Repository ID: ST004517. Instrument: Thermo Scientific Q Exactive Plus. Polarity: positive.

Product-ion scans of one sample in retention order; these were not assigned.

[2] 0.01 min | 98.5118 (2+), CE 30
53.0393	52
55.0547	70
56.9429	161
57.9354	182
70.0656	96
71.0496	89
72.9375	288
79.0546	215
81.0700	999
87.0042	257
88.0043	117
90.9476	123
96.0093	72
97.0096	123
98.5122	99
113.9639	296
115.9648	65
116.9659	106
116.9943	61
131.9744	221
141.3252	53
154.9899	66

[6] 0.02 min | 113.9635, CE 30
61.3523	795
69.3178	847
90.3390	999
93.5099	977
101.1683	971

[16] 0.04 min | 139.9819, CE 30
70.9421	164
80.9454	226
116.9659	999
139.9819	866

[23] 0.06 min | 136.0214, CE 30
50.3832	382
70.2231	446
96.5019	417
96.9150	386
101.2744	396
136.0218	999

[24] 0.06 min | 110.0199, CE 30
56.1261	673
57.6724	709
70.5988	999

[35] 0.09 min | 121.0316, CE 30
54.6893	371
64.4738	406
69.1070	999
69.1102	384
97.4240	750

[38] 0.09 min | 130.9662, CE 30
54.5243	999
125.1408	928

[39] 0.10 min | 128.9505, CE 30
57.4012	490
64.6064	382
69.5609	999
94.9577	407
95.2591	426
97.4241	619
104.1457	515
125.3136	437

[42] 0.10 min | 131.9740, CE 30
50.6087	552
57.3287	500
58.9353	419
59.7673	486
65.4299	436
72.9376	999
125.9914	526

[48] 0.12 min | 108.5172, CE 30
52.0606	999
61.2590	883
74.2325	915
89.3146	921
93.6371	946
98.0709	988
101.3202	975

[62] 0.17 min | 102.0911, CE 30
54.3895	957
59.6831	950
61.8573	908
62.6490	851
72.3776	999
80.4474	920

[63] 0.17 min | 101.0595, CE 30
58.2605	565
70.2960	999
82.9018	556

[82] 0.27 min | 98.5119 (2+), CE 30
55.0549	169
56.9428	123
57.9354	188
70.0152	68
70.0656	149
71.0496	107
72.9376	260
79.0547	306
81.0701	999
87.0041	459
88.0043	114
90.9476	161
96.0088	74
97.0094	104
98.5118	124
108.9578	65
113.9637	412
115.9640	56
116.9949	64
131.9743	189
144.2486	57
154.9900	73

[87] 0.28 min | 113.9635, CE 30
70.5975	999
70.6011	831
97.4256	725

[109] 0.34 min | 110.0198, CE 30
68.5599	849
70.5965	863
88.7878	915
93.0637	999

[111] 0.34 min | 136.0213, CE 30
69.3125	313
69.7206	408
69.7239	483
97.4234	365
114.0554	331
136.0217	999

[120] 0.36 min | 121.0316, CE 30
51.4822	856
57.4779	799
70.5993	999
88.0253	825
91.8812	796

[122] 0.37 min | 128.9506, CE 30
61.1332	211
62.8961	234
68.4061	455
68.4100	999
78.1707	220
97.4227	362
97.4279	281
101.9100	232
116.5690	245

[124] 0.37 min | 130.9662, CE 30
52.0506	718
70.6007	999
70.6487	892
75.0984	726
76.0147	679
123.1955	730

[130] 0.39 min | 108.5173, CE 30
50.8591	767
59.8059	819
70.5702	753
70.5977	999
84.6761	805

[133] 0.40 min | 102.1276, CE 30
83.7684	999
96.0368	954

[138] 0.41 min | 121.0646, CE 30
53.0665	566
70.2242	999
70.9758	577
76.1933	650

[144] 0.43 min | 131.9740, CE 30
50.1135	868
56.0121	793
56.3121	999
63.6815	975
66.0060	961
70.5984	899
74.8243	856
93.4810	797
93.6629	854
101.4033	928

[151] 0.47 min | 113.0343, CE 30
51.1327	321
57.1209	369
64.9915	374
68.6334	782
68.6373	999
85.5040	327
97.4234	696
111.3277	341

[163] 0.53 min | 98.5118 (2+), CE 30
53.0392	69
55.0547	137
56.9428	89
57.9353	191
70.0158	81
70.0656	136
71.0495	102
72.9377	326
79.0544	308
81.0701	999
87.0041	377
90.9475	132
96.0091	64
97.0095	91
98.5120	118
108.9577	98
113.9637	295
115.9641	139
116.9722	112
116.9946	75
131.9737	174
147.9539	76

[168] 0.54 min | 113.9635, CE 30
50.3560	832
55.3520	851
63.9585	892
67.9458	851
70.3458	913
70.4451	822
81.6068	794
81.8356	999
103.1930	825
110.4979	822

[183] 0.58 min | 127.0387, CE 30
60.4075	718
65.4249	742
75.3464	769
83.3034	721
97.4253	999
124.4936	845

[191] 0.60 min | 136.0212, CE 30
70.4513	794
97.4251	999
101.9108	650
136.0211	996

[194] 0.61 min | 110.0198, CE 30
51.2598	755
52.1368	764
57.0869	808
61.3948	711
92.9210	757
97.0600	765
97.4246	999

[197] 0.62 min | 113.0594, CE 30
53.9501	404
59.0475	469
63.5173	386
64.2967	408
67.1864	444
69.4447	999

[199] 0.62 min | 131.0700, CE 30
70.5259	999
79.5264	846
98.8887	833
103.9813	773
113.4788	906

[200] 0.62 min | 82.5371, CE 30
56.9654	25
62.0243	64
71.0296	999
72.0283	57
80.0347	206
81.0332	11

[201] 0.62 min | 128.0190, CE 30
100.0243	878
105.0031	999
107.4694	655
108.3739	728
109.8120	758
128.0190	741

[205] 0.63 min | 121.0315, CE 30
50.5127	898
63.6371	812
67.7865	826
94.1736	980
96.0599	999
97.2544	828
101.3429	918

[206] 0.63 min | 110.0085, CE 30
50.5941	424
53.7882	436
70.2794	999
73.0444	415
86.3563	408
93.1569	459

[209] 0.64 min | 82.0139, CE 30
56.9654	112
62.0243	63
71.0295	999
80.0347	218
82.0140	46

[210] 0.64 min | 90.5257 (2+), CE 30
56.9654	999
58.5052	35
60.0450	148
67.5104	223
70.0132	14
74.9756	31
76.5155	573
79.0182	96
80.0346	107
82.0140	75
85.5206	323
88.0044	19
88.0232	152
94.5260	13
97.0285	37
99.5312	17
100.0243	352
115.9642	22
118.0348	208
123.0403	23
136.0455	35
141.0509	19

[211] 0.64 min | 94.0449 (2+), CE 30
50.5164	18
62.0243	48
71.0296	999
71.5301	129
72.0283	67
80.0347	300
80.5352	40
81.0332	19
82.0140	17
82.5373	141
83.0382	22
83.5360	12
91.5424	21
94.0451	11
100.0243	61
118.0349	21

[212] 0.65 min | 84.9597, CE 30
56.9654	476
64.9552	7
69.0704	36
71.9523	158
84.9599	999

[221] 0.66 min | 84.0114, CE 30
56.9654	207
60.9582	68
60.9959	14
63.0231	43
71.0296	10
71.9523	68
72.0283	999
81.0333	287
84.0115	49

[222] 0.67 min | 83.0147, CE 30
60.9583	11
62.0243	48
71.0296	999
72.0283	198
80.0347	258
81.0333	58

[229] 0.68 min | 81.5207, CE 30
56.9654	999
62.0243	62
71.0295	875
79.0181	52

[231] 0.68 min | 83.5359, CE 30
51.0171	10
60.9582	90
60.9959	10
63.0230	54
71.0295	156
72.0283	999
80.0346	41
81.0333	271
82.0139	14

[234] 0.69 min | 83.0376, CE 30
60.9582	16
62.0243	56
63.0231	11
71.0295	999
72.0283	204
80.0346	251
81.0333	51
83.0380	20

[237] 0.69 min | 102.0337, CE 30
61.7456	772
65.1602	717
70.5976	999
72.6107	779
75.2061	794
80.1766	692

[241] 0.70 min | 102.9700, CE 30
51.4440	724
70.7570	764
73.6734	839
80.5241	839
84.0765	809
97.4237	999

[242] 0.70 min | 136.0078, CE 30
53.9516	588
84.9597	999
128.0197	775

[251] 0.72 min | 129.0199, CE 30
50.9438	590
63.1782	583
70.8738	940
84.0808	999
100.0871	595

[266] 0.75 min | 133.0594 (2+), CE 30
70.0657	505
74.0241	667
81.0452	233
88.0395	757
90.0916	153
110.8938	154
112.0217	296
113.0297	345
116.0708	262
116.5978	136
119.7090	139
123.0790	999
133.0598	179
137.3735	137
143.4206	160
144.0483	170
150.9585	147
190.0922	136
216.4393	161
236.4151	145

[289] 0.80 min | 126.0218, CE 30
84.9599	999
118.8441	768

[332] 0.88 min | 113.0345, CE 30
54.7072	615
71.0967	999
97.4260	794

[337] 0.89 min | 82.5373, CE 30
55.0548	17
56.9654	41
62.0243	46
71.0295	999
72.0283	63
80.0347	318
81.0333	14

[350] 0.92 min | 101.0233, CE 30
51.0651	254
56.0620	232
63.1792	235
68.2176	999
68.2216	594
97.4228	615
97.4281	356

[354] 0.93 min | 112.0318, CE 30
50.4161	453
66.7200	498
69.5574	999
80.0665	463
97.4259	633

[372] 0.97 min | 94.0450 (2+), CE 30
53.0390	53
55.5502	41
67.0546	153
68.8991	136
71.0295	999
71.5302	117
72.0284	54
80.0346	392
80.5356	45
82.5372	188
91.1927	43
91.5424	68
96.0439	46
97.4225	90
100.0243	50
105.0445	47
108.7654	42
118.0349	44
132.3141	41
135.3914	46
159.5937	42
175.8354	44

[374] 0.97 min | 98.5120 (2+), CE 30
53.0393	86
55.0182	74
55.0549	130
56.9427	82
56.9654	999
57.9353	168
67.5104	153
69.0340	516
69.2129	156
70.0656	635
71.0497	108
72.9373	163
73.5103	115
76.5154	88
79.0545	170
81.0701	809
82.5153	76
87.0041	331
88.0040	73
113.9637	163
115.9641	79
131.9738	83

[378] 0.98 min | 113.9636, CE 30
50.0473	800
59.6756	995
69.9814	999

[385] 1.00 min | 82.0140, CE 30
55.0548	21
56.9654	516
58.9615	11
62.0242	41
71.0295	999
79.0181	21
80.0346	357
82.0141	31

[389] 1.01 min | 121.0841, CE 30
69.4985	954
69.5017	586
72.0303	519
80.5478	486
97.4270	999
118.1094	551

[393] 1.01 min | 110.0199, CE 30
50.2613	999
52.9482	978
69.3804	853
70.5966	986
89.6103	963

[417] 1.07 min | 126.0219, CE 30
82.0314	999
83.2450	955

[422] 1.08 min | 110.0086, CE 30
52.7223	726
60.1925	785
65.4104	706
70.2171	999
84.6740	823
85.3766	814
86.2035	782
104.8896	769

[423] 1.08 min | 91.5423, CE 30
65.0391	564
86.9653	216
89.0021	999
